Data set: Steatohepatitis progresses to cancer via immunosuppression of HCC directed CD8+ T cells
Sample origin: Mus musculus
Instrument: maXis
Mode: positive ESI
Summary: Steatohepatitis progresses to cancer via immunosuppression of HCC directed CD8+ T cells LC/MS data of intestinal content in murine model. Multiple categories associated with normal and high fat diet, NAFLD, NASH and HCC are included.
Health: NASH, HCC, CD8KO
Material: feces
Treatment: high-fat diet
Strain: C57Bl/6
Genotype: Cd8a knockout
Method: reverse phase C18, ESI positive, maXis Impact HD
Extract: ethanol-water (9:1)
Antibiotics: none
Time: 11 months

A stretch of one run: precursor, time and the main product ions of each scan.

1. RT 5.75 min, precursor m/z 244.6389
strong (>30%): 224.1253 233.1332 242.1367
medium (5-30%): 81.0677 107.0855 128.0627 169.1078 170.0784 173.1310 174.1351 175.0760 184.1027 184.8807 190.0982 192.0970 194.0856 196.1110 211.1028 215.1177 217.0627 224.0088 234.1351

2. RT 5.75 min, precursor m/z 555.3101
strong (>30%): 455.3167 555.3116
medium (5-30%): 85.0264 131.0703 166.0878 357.2787 456.3150 520.3433 538.3562 552.3160 553.3427 553.3887
weak (<5%): 119.0891 120.0814 130.0860 144.1042 375.2945 449.2581 473.3281 552.3867 553.2728 553.4478

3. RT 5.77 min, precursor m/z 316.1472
strong (>30%): 180.1053 303.1734
medium (5-30%): 123.1181 124.0792 131.0881 135.1227 144.1019 159.1152 163.1117 180.1350 181.1089 212.1290 215.1219 237.1444 256.2725 279.1638 279.2328 280.1966 287.2125 296.1117 297.2184 304.1810

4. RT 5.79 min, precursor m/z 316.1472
strong (>30%): 180.1046
medium (5-30%): 127.1121 170.8640 181.1163 184.1027 196.0692 204.0354 212.0875 220.1383 240.0592 269.2321 269.2751 270.1478 273.2258 275.1301 279.1540 299.2034 301.2225 303.1741 306.1654 314.3070 316.1506

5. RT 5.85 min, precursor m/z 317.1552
strong (>30%): 180.1049
medium (5-30%): 124.0793 168.0396 181.1098 204.0345 206.0484 222.0443 240.0582 242.0722 249.0400 258.0747 271.2120 303.1346 303.1706 304.1307 304.1665 315.1617 315.1987
weak (<5%): 200.1216 212.1545 224.0610 317.1526

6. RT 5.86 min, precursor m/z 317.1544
strong (>30%): 180.1036
medium (5-30%): 83.0849 120.0796 121.0950 123.1196 124.0754 128.0609 153.0261 171.0624 179.0968 180.0771 181.1049 200.1075 206.0518 215.1819 240.0547 242.0696 265.1582 273.2212 274.2199 303.1785 315.1988

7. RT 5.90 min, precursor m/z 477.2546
strong (>30%): 431.2448 449.2567 450.2621
medium (5-30%): 95.0805 197.1367 199.1494 229.1597 245.1539 319.2416 337.2578 395.2317 396.2350 413.2383 414.2363 428.2976 432.2503 451.2598 457.3062 474.2986 474.3875 475.3719 477.2542

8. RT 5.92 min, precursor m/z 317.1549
strong (>30%): 137.0621 180.1036
medium (5-30%): 83.0850 125.0298 139.1378 181.1065 204.0354 206.0535 218.1376 222.0454 224.0605 240.0578 242.0714 258.0583 271.2348 283.2220 301.0469 301.2211 303.1743 315.1953 315.2292 317.1537

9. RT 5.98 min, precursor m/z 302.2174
strong (>30%): 165.1642 207.1775 285.1897
medium (5-30%): 81.0686 83.0849 95.0872 107.0851 109.1006 123.1195 133.1052 141.0905 147.1183 163.1553 166.1676 180.1014 189.1665 190.1678 208.1820 225.1812 284.1826 286.1945 300.2113

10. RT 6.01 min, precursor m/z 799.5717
strong (>30%): 353.2478 355.2671 357.2813 371.2596 373.2761 389.2684 390.2724 391.2863 413.2682
medium (5-30%): 215.1807 335.2432 339.2737 356.2705 358.2888 374.2860 375.2892 392.2914 407.2797 408.3060 409.2859 411.2547 414.2798

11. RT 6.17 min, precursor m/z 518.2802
strong (>30%): 413.2392 431.2518 449.2579 467.2735 495.2617
medium (5-30%): 124.0407 225.0938 372.2679 395.2304 396.2328 414.2395 430.2149 432.2460 447.2417 450.2647 468.2738 496.2700 501.3452 513.2790 515.2897 515.3630 516.3599

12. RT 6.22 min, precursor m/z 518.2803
strong (>30%): 413.2412 431.2464 449.2581 467.2717 495.2675
medium (5-30%): 132.1021 159.1198 309.2617 395.2311 429.2325 447.2387 465.2464 468.2795 477.2498 493.2361 496.2625 499.2873 513.2748 515.2885 515.3456 516.2705 516.3420

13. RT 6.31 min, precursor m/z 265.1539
strong (>30%): 109.1017 113.9643 233.1272 235.1154 243.1437 245.1420 263.1584
medium (5-30%): 95.0837 119.0876 135.0438 156.0523 169.0567 172.0535 183.1006 188.9845 208.0934 224.1239 236.1311 237.1451 245.1216 247.1494 258.1666

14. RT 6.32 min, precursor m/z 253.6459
strong (>30%): 177.0905 215.1243 224.1278 232.1292 233.1345 241.1358 245.1454
medium (5-30%): 119.0604 133.0685 146.1132 151.1142 158.0778 185.0822 187.0354 193.0955 199.1280 204.0996 209.1607 219.0727 220.1437 233.1993 239.2070

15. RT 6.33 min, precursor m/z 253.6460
strong (>30%): 133.1043 215.1226 223.1213 224.1274 232.1267 241.1328 244.1416 245.1574
medium (5-30%): 82.0736 139.0435 157.0018 166.0875 167.0265 176.0999 186.0934 196.0989 196.1234 203.0717 222.9199 232.2211 235.7676 237.1550

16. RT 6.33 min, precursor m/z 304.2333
strong (>30%): 209.1918 287.2047 288.2088 304.2335
medium (5-30%): 81.0691 131.0891 165.1656 166.0855 185.1388 191.1849 192.1870 217.1692 224.1219 255.0046 257.1997 261.1476 270.1522 281.1683 286.2701 287.1546 291.1478 301.0948

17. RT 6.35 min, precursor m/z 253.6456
strong (>30%): 167.0795 223.1168 224.0557 224.1284 232.1244 233.1307 241.1332 244.1323
medium (5-30%): 83.0896 143.1060 145.1069 153.0751 171.0716 174.1051 181.1018 188.0413 203.1031 215.1146 224.1021 245.1433 246.1404 251.0962

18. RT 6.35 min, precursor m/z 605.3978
strong (>30%): 355.2631 401.2560 410.2578 447.2480 605.3950
medium (5-30%): 135.1174 356.2740 373.2751 392.2497 392.7502 393.2316 401.7532 409.2535 409.7530 410.7641 411.2245 418.2624 429.2323 445.2342 448.2400 465.2549 603.4009

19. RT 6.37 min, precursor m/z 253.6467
strong (>30%): 232.1255 233.1308 245.1434
medium (5-30%): 89.0611 136.1193 144.0919 146.0727 159.1180 164.0767 167.0444 188.1518 189.0765 197.1373 201.0457 211.1376 217.0658 223.1190 225.1677 227.0943 237.1941 241.1314 242.1393

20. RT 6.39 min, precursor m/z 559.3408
strong (>30%): 559.3442
medium (5-30%): 85.0289 166.0879 168.0387 168.0821 267.1165 337.2404 338.2451 413.2686 416.2692 431.3035 495.2847 539.3274 556.2999 557.3486
weak (<5%): 305.1599 397.2722 430.2923 496.1972 537.2374 555.9294 557.0872

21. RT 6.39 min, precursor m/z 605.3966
strong (>30%): 355.2626 392.2536 401.2523 401.7547 410.2574 429.2321 447.2473 605.3959
medium (5-30%): 180.0987 187.1103 214.1079 313.1611 373.2795 392.7398 400.2489 410.7600 411.2186 419.2610 586.3675 602.2906 603.3087 603.3820

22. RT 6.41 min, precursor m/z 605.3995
strong (>30%): 180.1045 301.1575 356.2633 392.2467 401.7506 409.2459 410.2527 447.2418 605.4016
medium (5-30%): 135.0786 211.1544 213.1277 337.2589 355.2644 401.2450 410.7581 411.2234 430.2336 446.2438 466.2597 602.3398 602.4481

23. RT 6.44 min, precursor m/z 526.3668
strong (>30%): 142.0282
medium (5-30%): 147.1185 367.3370 385.3472
weak (<5%): 386.3506

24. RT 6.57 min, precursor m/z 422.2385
strong (>30%): 133.1053 422.2413
medium (5-30%): 97.0631 126.0550 131.0857 135.1175 141.1294 147.1204 149.1353 151.1161 157.1003 177.0900 189.1306 221.1532 225.0975 318.2382 353.2733 356.2769 384.3023 419.3026 420.2537 420.3419

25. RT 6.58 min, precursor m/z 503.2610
strong (>30%): 410.2178 503.2590
medium (5-30%): 109.1017 145.0650 151.0226 152.0218 160.0775 161.1371 175.1241 179.0505 189.1638 221.0536 221.1574 411.2239 467.2815 483.3184 485.2505 486.2429 487.3375 500.3378 501.3142 501.3733

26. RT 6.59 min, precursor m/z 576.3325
strong (>30%): 252.2731 264.2725 558.3204
medium (5-30%): 137.1342 140.0681 153.0928 184.0741 184.1245 231.0442 259.0434 275.1768 279.2372 330.1412 430.3287 497.3336 528.3240 559.2653 559.3241 573.2781 573.3210 573.3922 574.3391

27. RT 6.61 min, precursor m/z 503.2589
strong (>30%): 410.2162 503.2610
medium (5-30%): 76.0212 91.0545 131.0879 133.1043 135.1210 143.0857 145.0633 162.0234 179.0494 187.1517 199.1488 202.1095 324.2365 342.2470 382.2133 467.3102 485.2476 486.2501 500.3307 501.3227

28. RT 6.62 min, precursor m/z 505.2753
strong (>30%): 162.0228 179.0519 505.2763
medium (5-30%): 76.0215 79.0546 105.0698 117.0708 119.0869 129.0709 157.1020 205.1654 357.2831 410.2160 411.2181 412.2392 485.2476 485.3211 486.3309 487.3368 502.3325 503.2582 503.3648

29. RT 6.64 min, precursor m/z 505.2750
strong (>30%): 162.0228 179.0502 505.2721
medium (5-30%): 76.0203 91.0547 115.0546 129.0729 131.0863 135.0817 144.0121 159.1187 199.1524 410.2205 471.3628 485.2503 487.3379 502.3307 503.2592 503.3550
weak (<5%): 93.0700 157.1034 502.3786

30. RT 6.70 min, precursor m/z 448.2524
strong (>30%): 122.0293 415.3249 448.2524
medium (5-30%): 107.0846 109.1017 115.0525 117.0705 119.0875 131.0860 135.1180 145.1046 149.1316 159.1156 163.1489 175.1532 211.1527 217.1234 357.2848 445.3679 446.2495 446.2947 446.3734

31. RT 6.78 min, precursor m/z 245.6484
strong (>30%): 93.0721 166.0875 174.1347 191.0988 196.1188 225.1397 234.1393 244.1297
medium (5-30%): 114.9650 121.1044 124.1191 134.1007 147.1150 148.1227 160.1360 183.0867 186.1467 212.1188 226.1385 236.1265 239.1008 243.1418

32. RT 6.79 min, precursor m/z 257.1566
strong (>30%): 225.1355 234.1418 246.1501
medium (5-30%): 95.0871 137.0550 137.1322 141.0451 147.1184 170.0798 175.1548 184.0973 191.1036 197.1056 204.1071 216.1283 221.0481 233.1334 234.1065 235.1392 242.0678 243.1464 251.0988

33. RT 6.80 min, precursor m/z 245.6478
strong (>30%): 121.1020 133.1017 136.1213 147.1242 176.1515 196.0755 225.1316 234.1363 235.1409 243.1393
medium (5-30%): 94.0752 109.0658 119.0866 159.0357 177.0941 188.7761 229.1051 229.1572 234.7784 234.8179 236.8562 237.0921

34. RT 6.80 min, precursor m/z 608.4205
strong (>30%): 357.2816 431.2480 449.2579 608.4216
medium (5-30%): 147.1203 149.1322 247.1707 261.1877 339.2725 358.2849 395.2227 396.2315 413.2379 414.2405 429.2383 432.2511 447.2411 450.2657 467.2647 468.2738 599.4188 599.9164

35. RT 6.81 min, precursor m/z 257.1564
strong (>30%): 225.1335 234.1400 237.1435 246.1481
medium (5-30%): 107.0874 109.1051 116.9628 119.0864 121.1052 147.1197 159.1195 161.1309 163.0758 171.0876 184.0909 191.1014 197.1039 203.0628 213.8966 216.1295 243.1445 255.1540

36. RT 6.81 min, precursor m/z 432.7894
strong (>30%): 357.2816 403.2729 412.2771 413.2379 421.2812 421.7825 431.2496
medium (5-30%): 119.0881 162.0232 175.1503 215.1777 358.2818 394.2626 394.7710 395.2267 396.2306 403.7701 404.2747 412.7784 414.2354 422.2870 432.7957

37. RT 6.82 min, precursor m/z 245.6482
strong (>30%): 225.1340 233.1370 234.1420 237.1512 243.1489
medium (5-30%): 109.1043 125.1318 140.0591 149.0640 149.1358 150.1369 175.1385 178.0941 184.0944 188.1534 193.0607 203.0596 217.0762 217.1343 226.1370 229.2006 235.1406

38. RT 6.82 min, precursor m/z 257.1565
strong (>30%): 225.1358 234.1390 237.1447 246.1519
medium (5-30%): 93.0696 107.0879 109.1040 143.0551 147.1199 161.1375 171.0849 178.0979 184.0986 201.1268 207.1251 216.1289 231.0890 233.1312 235.1458 241.2523 243.1434 255.1548

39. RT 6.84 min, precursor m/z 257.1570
strong (>30%): 225.1340 234.1406 246.1505
medium (5-30%): 147.1177 161.1360 170.0788 178.0943 184.0903 184.1114 188.1066 216.1336 217.0782 221.0902 233.1309 235.1498 237.1437 239.1466 243.1469 247.1489 255.1548
weak (<5%): 228.1378 234.0901

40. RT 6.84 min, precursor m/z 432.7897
strong (>30%): 357.2804 412.2768 413.2368 421.2804 421.7823 431.2483
medium (5-30%): 119.0880 161.1342 195.1404 247.1734 358.2858 394.2622 395.2269 396.2255 403.2733 403.7756 411.7669 412.7767 413.2794 414.2406 422.2823
weak (<5%): 149.1350

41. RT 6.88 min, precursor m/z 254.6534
strong (>30%): 216.1265 225.1355 234.1410 243.1461
medium (5-30%): 81.0696 93.0707 109.1031 123.0378 134.1068 149.0576 157.0241 170.0775 184.0914 186.0934 198.1160 213.1165 233.1281 237.0673 237.1450 239.1511 245.8820 246.1499

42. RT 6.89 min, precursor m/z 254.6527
strong (>30%): 225.1362 234.1403 243.1467
medium (5-30%): 79.0492 109.1007 149.1374 170.0799 184.0974 217.0765 233.1324 246.1489 252.1559
weak (<5%): 83.0851 152.0677 156.0750 169.0718 213.0839 239.1496

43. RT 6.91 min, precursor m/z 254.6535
strong (>30%): 177.0864 225.1330 233.1309 234.1418
medium (5-30%): 83.0860 93.0687 107.0870 144.0631 149.1327 166.0904 170.0803 171.0903 178.0938 180.0836 182.0805 189.1180 197.1018 198.1179 216.1298 235.0933 243.1473 246.1603

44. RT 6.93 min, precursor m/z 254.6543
strong (>30%): 216.1300 225.1345 234.1398 243.1447
medium (5-30%): 89.0599 95.0856 107.0862 121.1093 141.0504 153.0742 157.0697 164.0762 187.0954 197.0728 207.0645 217.0774 224.1277 233.1304 234.0957 235.8625 239.0997 251.1315

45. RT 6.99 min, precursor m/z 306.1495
strong (>30%): 216.1191 246.1278 276.1403 288.1368 306.1476
medium (5-30%): 95.0838 196.1083 202.1052 217.1202 225.1187 237.1231 238.0918 239.1233 244.1414 253.1362 262.1532 265.1340 267.1158 267.1385 271.1614 277.1526 289.1441

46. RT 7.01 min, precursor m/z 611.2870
strong (>30%): 611.2858
medium (5-30%): 493.2616 552.2781 553.2734
weak (<5%): 116.0706 129.1109 181.1161 282.2793 301.1584 419.2246 420.2365 421.2300 434.2459 479.2500 480.2502 507.2825 523.2327 537.2464 538.2527 554.2820 593.2751 609.3474

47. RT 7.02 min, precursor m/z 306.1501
strong (>30%): 246.1292 276.1402 288.1405 306.1502
medium (5-30%): 95.0870 160.0813 202.1012 216.1180 217.1238 223.1208 237.1260 244.1367 247.1385 253.1358 259.1759 261.2200 265.1359 266.1375 273.1691 277.1424 289.1450 291.2810

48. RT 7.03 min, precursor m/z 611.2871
strong (>30%): 611.2878
medium (5-30%): 552.2764 553.2720
weak (<5%): 145.0651 195.1387 282.2827 300.2917 315.0272 420.2274 464.2283 475.3898 478.2360 479.2460 493.2659 507.2694 514.3334 523.2292 536.1193 537.2521 597.2668 609.3354 609.3911

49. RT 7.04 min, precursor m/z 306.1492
strong (>30%): 246.1295 276.1393 306.1480
medium (5-30%): 113.0606 187.0769 192.1290 207.1822 216.1149 216.7803 217.1256 217.1949 225.1248 253.1374 255.1375 262.2633 265.1417 267.1339 274.1378 285.1558 288.1117 288.1308 291.2788

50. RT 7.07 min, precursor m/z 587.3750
strong (>30%): 587.3729
medium (5-30%): 365.2688
weak (<5%): 85.0267 95.0904 124.0090 127.0593 133.1036 137.1315 139.1110 151.1158 179.1500 187.1512 219.1430 299.1463 353.2263 356.2586 385.2761 392.3057 458.3406 497.3675 516.8082 585.3766

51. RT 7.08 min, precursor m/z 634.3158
strong (>30%): 634.3158
medium (5-30%): 145.0609 147.0836 179.0489 180.0565 211.0746 274.1077 412.2308 413.2418 413.2665 505.2751 559.2921 631.3185
weak (<5%): 81.0702 135.0308 157.1038 163.0232 403.2610 461.2932 597.4416 632.3337 632.4141

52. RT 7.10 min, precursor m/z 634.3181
strong (>30%): 145.0635 634.3197
medium (5-30%): 85.0261 123.1205 161.1353 173.1356 198.1398 317.0652 338.1527 395.2094 412.2328 413.2383 413.2753 468.2625 505.2761 541.1827 541.2760 559.2894 613.3832 631.3283 632.3652 632.4008

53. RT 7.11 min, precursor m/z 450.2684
strong (>30%): 122.0273 131.0859 269.2254 430.3214 448.2542 450.2690
medium (5-30%): 117.0682 119.0854 135.1154 157.1012 159.1184 189.1665 217.1997 274.0356 282.2840 320.2125 430.2549 431.2729 431.3150 435.2650 447.2694 448.3403

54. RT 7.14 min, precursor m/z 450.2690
strong (>30%): 122.0288 430.2486 448.2590 448.3279 450.2679
medium (5-30%): 79.0529 91.0538 119.0882 131.0873 133.1020 147.1193 151.0769 175.1510 183.1215 191.1189 235.1766 327.2200 329.2492 402.2896 430.3181 432.2991 433.2918

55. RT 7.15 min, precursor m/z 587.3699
strong (>30%): 587.3719
medium (5-30%): 144.1019 365.2749
weak (<5%): 85.0275 115.0490 130.0537 130.0888 221.1209 247.2366 313.2855 343.1785 366.2723 440.2790 458.3410 486.2904 568.3314 577.8077 583.3788 584.3927 584.4238 585.3260 585.3538

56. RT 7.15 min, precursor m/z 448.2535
strong (>30%): 122.0284 430.2379 448.2569
medium (5-30%): 88.0411 89.9421 107.0849 117.0706 133.0982 134.0302 135.1158 144.1078 155.1043 194.0879 197.1360 253.1538 343.2094 411.2722 413.2111 431.3107 445.2281 446.3100 446.3283

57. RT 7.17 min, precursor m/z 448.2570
strong (>30%): 119.0870 133.1011 147.1193 185.1310 243.2151 343.2149 446.2107 446.3220 446.3649 448.2538
medium (5-30%): 81.0696 93.0712 125.1071 145.1045 157.1052 169.1071 177.1259 180.0540 217.2030 415.2063 430.2466 431.2248

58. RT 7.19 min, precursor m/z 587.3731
strong (>30%): 587.3737
medium (5-30%): 84.0460 135.1186 197.0994 236.1750 343.1767 344.1097 365.2708 417.7384 425.2273 512.4932 573.4029 584.2352 584.3143 585.2964 585.4328
weak (<5%): 140.0854 181.1272 257.0824 313.2794 553.3457 584.4132

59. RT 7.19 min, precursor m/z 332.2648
strong (>30%): 315.2423 316.2452 330.3015
medium (5-30%): 99.0752 102.9670 125.0978 129.0751 130.9977 135.1154 137.0619 167.1472 194.1186 199.1602 254.2274 255.2258 260.1104 267.0964 284.2958 292.0870 310.2069 311.2188 317.2081

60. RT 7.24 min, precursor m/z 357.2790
strong (>30%): 163.1517 355.2535 357.2825
medium (5-30%): 101.0241 119.0851 121.1001 131.0033 137.0613 137.1204 150.1062 151.1042 161.1431 168.1494 235.1611 245.1333 247.1738 293.0937 323.7125 339.2719 339.2928 341.2424 349.6867

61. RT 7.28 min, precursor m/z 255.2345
strong (>30%): 111.0804 121.1022 126.0348 133.0883 135.1181 177.1636 219.1117 227.0455 237.2217 239.1506 246.1530
medium (5-30%): 83.0473 129.0933 167.1445 219.2079 238.2217 241.1396

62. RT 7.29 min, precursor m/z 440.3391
strong (>30%): 440.3408
medium (5-30%): 121.1039 135.1189 219.2143 237.2248
weak (<5%): 85.0276 95.0864 97.1018 107.0868 123.1196 137.1331 140.1204 144.0969 149.1024 149.1350 174.1403 220.2157 367.3039 377.3281 420.3022 438.2260 438.3131

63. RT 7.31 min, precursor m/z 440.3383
strong (>30%): 440.3383
medium (5-30%): 85.0259 121.1025 137.1350 144.1097 149.1398 211.1491 219.2163 237.2199 271.2043
weak (<5%): 81.0696 83.0861 119.0861 123.1153 149.0981 151.1456 202.1146 285.1701 339.1276 343.2139 421.2994 423.3430
